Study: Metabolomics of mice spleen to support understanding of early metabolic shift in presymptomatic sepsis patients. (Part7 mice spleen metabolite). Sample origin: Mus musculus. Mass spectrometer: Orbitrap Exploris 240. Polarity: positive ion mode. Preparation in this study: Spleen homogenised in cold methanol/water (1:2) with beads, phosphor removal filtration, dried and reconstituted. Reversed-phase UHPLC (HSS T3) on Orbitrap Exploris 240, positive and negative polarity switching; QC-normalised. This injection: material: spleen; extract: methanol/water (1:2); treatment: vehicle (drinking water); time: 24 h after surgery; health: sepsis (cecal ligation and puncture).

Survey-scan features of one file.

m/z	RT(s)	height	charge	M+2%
114.055	283	1.8e5	-	-
185.165	283	1.3e5	-	-
795.448	283	9.1e5	2	-
642.242	283	6.1e5	-	-
568.976	283	5.0e5	-	-
245.113	283	4.8e5	-	-
706.466	283	3.7e5	-	-
263.124	283	3.6e5	-	-
398.478	283	3.3e5	-	-
398.227	283	3.1e5	-	-
396.222	283	1.9e5	-	-
630.844	283	1.6e5	-	-
332.193	283	1.5e5	-	-
607.381	283	1.5e5	-	-
252.123	283	1.5e5	-	-
630.700	283	1.3e5	-	-
715.580	283	1.3e5	-	-
695.824	284	6.5e5	-	-
726.097	284	6.0e5	-	-
645.421	284	5.4e5	3	-
695.623	284	5.1e5	-	-
706.265	284	4.8e5	-	-
580.021	284	4.6e5	-	-
579.854	284	4.1e5	3	-
696.024	284	3.8e5	-	-
642.150	284	3.8e5	-	-
642.060	284	3.7e5	-	-
642.424	284	3.5e5	-	-
869.278	284	3.5e5	2	-
643.823	284	3.1e5	-	-
706.164	284	3.0e5	2	-
642.333	284	3.0e5	-	-
719.171	284	2.9e5	-	-
706.566	284	2.9e5	-	-
715.024	284	2.8e5	-	-
784.738	284	2.8e5	-	-
696.226	284	2.8e5	-	-
548.607	284	2.4e5	3	-
695.423	284	2.4e5	-	-
642.516	284	2.4e5	1	-
641.968	284	2.3e5	-	-
579.688	284	2.2e5	2	-
718.970	284	2.2e5	2	-
784.627	284	2.1e5	-	-
581.180	284	2.0e5	-	-
676.606	284	1.9e5	3	-
784.516	284	1.9e5	3	-
829.825	284	1.7e5	-	-
656.629	284	1.7e5	-	-
250.144	284	1.7e5	-	-
706.065	284	1.5e5	-	-
588.722	284	1.5e5	-	-
251.106	285	8.0e5	-	-
86.096	285	7.0e5	-	-
645.532	285	5.8e5	3	-
706.366	285	5.5e5	-	-
726.348	285	5.4e5	-	-
652.583	285	5.4e5	-	-
645.644	285	5.1e5	-	-
652.784	285	5.0e5	1	-
726.223	285	4.5e5	-	-
715.247	285	4.2e5	-	-
815.476	285	3.9e5	-	-
643.723	285	3.6e5	-	-
652.984	285	3.4e5	-	-
311.623	285	3.3e5	-	-
652.382	285	3.2e5	-	-
715.135	285	3.0e5	-	-
725.971	285	2.9e5	2	-
815.726	285	2.7e5	-	-
588.806	285	2.4e5	-	-
829.681	285	2.4e5	-	-
653.974	285	2.2e5	-	-
599.393	285	2.1e5	-	-
653.701	285	2.1e5	-	-
719.271	285	2.0e5	-	-
588.890	285	1.9e5	-	-
543.987	285	1.9e5	-	-
676.438	285	1.7e5	2	-
726.599	285	1.7e5	-	-
643.622	285	1.7e5	-	-
719.069	285	1.5e5	-	-
653.185	285	1.5e5	-	-
654.066	285	1.3e5	-	-
218.139	285	7.8e5	-	-
343.209	285	3.8e5	-	-
581.280	285	1.6e5	-	-
653.884	285	1.6e5	-	-
303.180	286	1.1e6	2	-
233.113	286	9.3e5	1	-
303.145	286	7.5e5	1	-
424.217	286	3.1e5	-	-
253.068	286	2.2e5	-	-
208.653	286	2.0e5	-	-
463.215	286	1.6e5	-	-
647.201	286	1.4e5	-	-
286.187	287	5.0e5	-	-
487.250	287	2.5e5	-	-
288.203	288	8.2e5	1	-
398.204	288	5.3e5	1	-
238.124	288	4.2e5	-	-
473.272	288	3.2e5	-	-
127.050	288	1.6e5	-	-
475.242	288	1.6e5	-	-
323.064	288	1.4e5	-	-
290.135	289	6.6e5	-	-
363.212	289	6.3e5	3	-
488.265	289	5.7e5	2	-
344.721	289	3.8e5	2	-
264.095	289	3.3e5	-	-
319.866	289	2.7e5	3	-
407.207	289	2.2e5	-	-
229.155	289	1.5e5	-	-
384.188	289	4.0e5	1	-
236.128	289	2.9e5	1	-
485.326	289	2.6e5	2	-
279.101	289	2.5e5	-	-
315.194	289	2.1e5	-	-
414.905	289	2.1e5	-	-
592.655	290	1.0e6	3	-
258.145	290	3.1e5	-	-
261.090	290	2.3e5	-	-
662.912	290	1.6e5	-	-
281.640	290	1.6e5	-	-
501.776	290	1.6e5	-	-
662.662	290	1.5e5	2	-
104.071	291	1.6e5	-	-
487.293	291	1.5e5	-	-
205.118	291	1.1e6	1	-
318.177	291	6.4e5	-	-
301.205	291	6.1e5	-	-
311.124	291	4.6e5	-	-
416.262	291	2.7e5	-	-
237.163	291	1.5e5	-	-
222.656	292	5.4e5	2	-
252.159	293	8.6e5	1	-
306.166	293	7.8e5	-	-
445.733	293	4.6e5	2	-
477.249	293	3.1e5	-	-
345.213	293	2.9e5	-	-
317.159	293	2.5e5	-	-
517.160	293	1.5e5	-	-
375.235	293	3.5e5	-	-
424.206	293	3.5e5	2	-
495.273	294	5.1e5	2	-
603.262	294	2.9e5	-	-
331.198	294	2.4e5	-	-
237.176	294	1.5e5	-	-
320.182	295	1.1e6	-	-
359.240	295	8.1e5	-	-
384.711	295	5.5e5	2	-
244.129	295	4.1e5	1	-
349.185	295	3.4e5	-	-
336.729	295	1.9e5	-	-
345.225	295	1.3e5	-	-
259.161	295	1.4e6	3	-
401.731	295	6.7e5	2	-
401.982	295	6.0e5	-	-
317.218	295	4.0e5	1	-
415.197	295	3.5e5	-	-
802.455	295	2.4e5	-	-
277.134	295	2.3e5	-	-
489.249	296	1.2e6	2	-
234.650	296	5.3e5	-	-
113.035	296	3.8e5	-	-
251.064	296	3.7e5	-	-
476.278	296	2.7e5	2	-
153.066	296	2.5e5	-	-
468.293	296	2.5e5	-	-
733.107	296	2.3e5	-	-
628.664	296	2.2e5	-	-
733.274	296	1.8e5	-	-
117.055	296	1.6e5	-	-
628.808	296	1.5e5	-	-
206.139	297	1.3e6	-	-
253.118	297	1.3e6	-	-
359.265	297	9.7e5	-	-
318.631	297	8.4e5	2	-
197.626	297	8.3e5	-	-
283.158	297	6.1e5	1	-
604.318	297	5.3e5	-	-
318.127	297	4.1e5	-	-
613.971	297	3.3e5	-	-
302.662	297	3.3e5	-	-
238.144	297	2.9e5	-	-
614.171	297	2.9e5	-	-
319.631	297	2.7e5	-	-
545.297	297	2.6e5	3	-
613.770	297	2.3e5	-	-
129.102	297	2.3e5	-	-
767.212	297	1.9e5	-	-
406.698	297	1.5e5	-	-
614.371	297	1.3e5	-	-
471.220	297	1.2e6	1	-
432.220	297	5.4e5	-	-
260.635	297	4.8e5	-	-
621.173	297	3.3e5	-	-
356.745	297	3.0e5	-	-
74.060	297	2.8e5	-	-
274.140	297	2.8e5	-	-
621.373	297	2.6e5	-	-
621.574	297	1.5e5	-	-
178.123	297	1.4e5	-	-
176.092	298	7.5e5	-	-
422.240	298	4.8e5	-	-
144.065	298	2.6e5	-	-
776.214	298	1.7e5	-	-
620.972	298	1.6e5	-	-
459.292	298	1.5e5	-	-
384.703	299	5.5e5	2	-
483.266	299	4.9e5	3	-
231.134	299	2.2e5	-	-
725.946	299	7.9e5	2	-
480.293	299	5.6e5	1	-
482.236	299	4.1e5	-	-
232.137	299	2.6e5	-	-
260.161	299	2.4e5	-	-
852.961	299	2.2e5	2	-
427.234	299	2.1e5	-	-
368.229	299	1.9e5	-	-
86.096	300	1.4e6	-	-
322.107	300	1.1e6	1	-
397.220	300	4.9e5	-	-
291.119	300	4.4e5	-	-
136.076	300	3.5e5	-	-
248.653	300	2.5e5	-	-
225.121	300	1.9e5	-	-
315.166	300	1.9e5	-	-
70.065	300	1.8e5	-	-
426.984	300	1.7e5	-	-
222.076	300	1.5e5	-	-
263.124	301	1.0e6	-	-
635.581	301	6.8e5	-	-
793.974	301	5.9e5	2	-
126.066	301	5.6e5	-	-
635.781	301	5.1e5	-	-
320.182	301	4.3e5	-	-
336.096	301	2.8e5	-	-
529.652	301	2.7e5	-	-
793.723	301	2.7e5	2	-
733.268	301	2.1e5	3	-
628.517	301	2.0e5	-	-
733.435	301	1.8e5	-	-
529.484	301	1.3e5	3	-
529.985	301	1.3e5	-	-
247.111	301	9.1e5	1	-
635.380	301	7.7e5	-	-
157.097	301	7.6e5	-	-
326.183	301	5.7e5	-	-
635.180	301	5.0e5	1	-
441.209	301	4.0e5	-	-
340.198	301	2.7e5	-	-
147.076	301	2.7e5	-	-
284.101	301	2.6e5	-	-
635.982	301	2.3e5	-	-
452.593	301	1.5e5	-	-
638.184	301	1.4e5	-	-
436.272	302	3.2e5	-	-
347.229	302	2.3e5	-	-
359.265	302	2.2e5	-	-
387.272	303	7.4e5	-	-
262.165	303	1.0e6	-	-
138.043	303	3.1e5	-	-
659.378	303	3.0e5	-	-
370.209	303	2.7e5	-	-
187.108	303	2.6e5	-	-
369.013	303	2.5e5	-	-
313.125	303	1.7e5	-	-
596.765	303	1.7e5	-	-
596.564	303	1.7e5	-	-
711.919	303	1.4e5	-	-
307.044	304	1.3e6	1	-
310.176	304	6.4e5	1	-
412.248	304	5.1e5	2	-
540.848	304	4.4e5	2	-
258.145	304	4.2e5	-	-
201.087	304	1.8e5	-	-
201.123	305	1.1e6	-	-
274.176	305	5.7e5	1	-
217.118	305	4.8e5	-	-
437.267	305	3.6e5	-	-
587.351	305	3.1e5	1	-
391.903	305	2.4e5	3	-
492.334	305	2.3e5	2	-
417.246	305	2.2e5	1	-
359.193	305	1.6e5	-	-
427.266	305	1.3e6	2	-
345.225	305	6.4e5	-	-
272.695	305	5.0e5	-	-
437.771	305	4.1e5	2	-
391.719	305	3.5e5	-	-
544.382	305	2.4e5	-	-
603.766	305	1.7e5	-	-
199.144	305	1.5e5	-	-
754.454	305	1.3e5	2	-
223.118	306	9.0e5	1	-
314.091	306	8.7e5	-	-
402.271	306	5.4e5	1	-
630.998	306	4.7e5	3	-
627.175	306	2.5e5	-	-
603.967	306	1.4e5	-	-
239.648	306	1.3e5	-	-
269.113	307	5.3e5	-	-
359.265	307	3.3e5	-	-
303.166	307	2.1e5	-	-
374.240	307	1.8e5	-	-
446.236	307	1.8e5	-	-
529.273	307	1.7e5	-	-
306.081	307	1.0e6	1	-
488.235	307	4.8e5	1	-
331.234	307	3.8e5	-	-
326.182	307	3.6e5	-	-
418.230	307	2.3e5	-	-
276.138	307	2.1e5	-	-
322.055	307	1.8e5	-	-
599.971	307	1.5e5	3	-
332.182	308	7.3e5	1	-
361.245	308	5.6e5	1	-
207.080	308	3.4e5	-	-
225.121	308	3.0e5	-	-
546.806	308	1.9e5	2	-
271.075	308	1.8e5	-	-
401.215	308	1.6e5	-	-
364.873	308	1.6e5	-	-
596.267	308	1.4e5	-	-
484.954	309	9.1e5	3	-
617.974	309	4.9e5	-	-
618.174	309	3.7e5	-	-
507.979	309	3.7e5	3	-
772.466	309	3.5e5	-	-
772.215	309	3.2e5	2	-
340.719	309	2.8e5	-	-
617.773	309	2.2e5	-	-
147.076	309	2.2e5	-	-
618.375	309	2.1e5	-	-
771.965	309	1.9e5	1	-
342.166	309	1.8e5	-	-
440.261	309	1.7e5	-	-
601.828	309	1.4e5	2	-
429.249	309	1.3e5	2	-
726.927	309	1.3e5	-	-
89.060	309	6.7e5	-	-
488.972	309	5.8e5	3	-
387.272	309	5.3e5	-	-
241.118	309	5.2e5	-	-
444.779	309	4.4e5	2	-
240.134	309	3.7e5	-	-
268.127	309	3.6e5	-	-
239.103	309	2.9e5	-	-
173.078	309	2.0e5	-	-
732.955	309	1.7e5	2	-
168.123	309	1.4e5	-	-
261.144	309	1.4e5	-	-
388.256	309	1.4e5	-	-
133.086	309	1.3e5	-	-
258.145	310	4.2e5	-	-
258.174	310	4.0e5	-	-
296.124	310	3.7e5	1	-
245.113	310	1.7e5	-	-
451.925	310	1.6e5	3	-
368.229	310	1.3e5	-	-
259.129	311	3.6e5	-	-
444.593	311	2.3e5	3	-
381.213	311	1.7e5	-	-
298.137	311	1.2e6	1	-
291.049	311	1.1e6	1	8
292.169	311	1.1e6	-	-
567.101	311	7.8e5	-	-
187.108	311	6.6e5	-	-
467.225	311	5.6e5	1	-
666.386	311	4.9e5	2	-
159.028	311	4.7e5	-	-
138.043	311	4.2e5	-	-
90.055	311	4.1e5	-	-
569.099	311	3.3e5	-	-
114.055	311	2.6e5	-	-
314.111	311	2.0e5	-	-
551.304	311	1.9e5	-	-
177.087	311	1.8e5	-	-
203.103	311	1.4e5	-	-
619.354	311	1.3e5	2	-
253.118	312	5.6e5	-	-
236.128	312	2.7e5	-	-
604.349	312	2.4e5	-	-
430.488	312	2.1e5	-	-
243.183	312	1.6e5	-	-
537.278	312	1.4e5	-	-
573.648	313	6.7e5	3	-
302.195	313	4.1e5	2	-
99.044	313	2.3e5	-	-
527.980	313	5.9e5	3	-
362.086	313	3.8e5	-	-
359.240	313	3.0e5	-	-
457.265	313	2.6e5	3	-
262.645	313	2.1e5	-	-
524.283	313	1.5e5	-	-
331.234	314	1.2e6	1	-
208.133	314	1.1e6	1	-
310.140	314	7.8e5	-	-
441.209	314	5.1e5	-	-
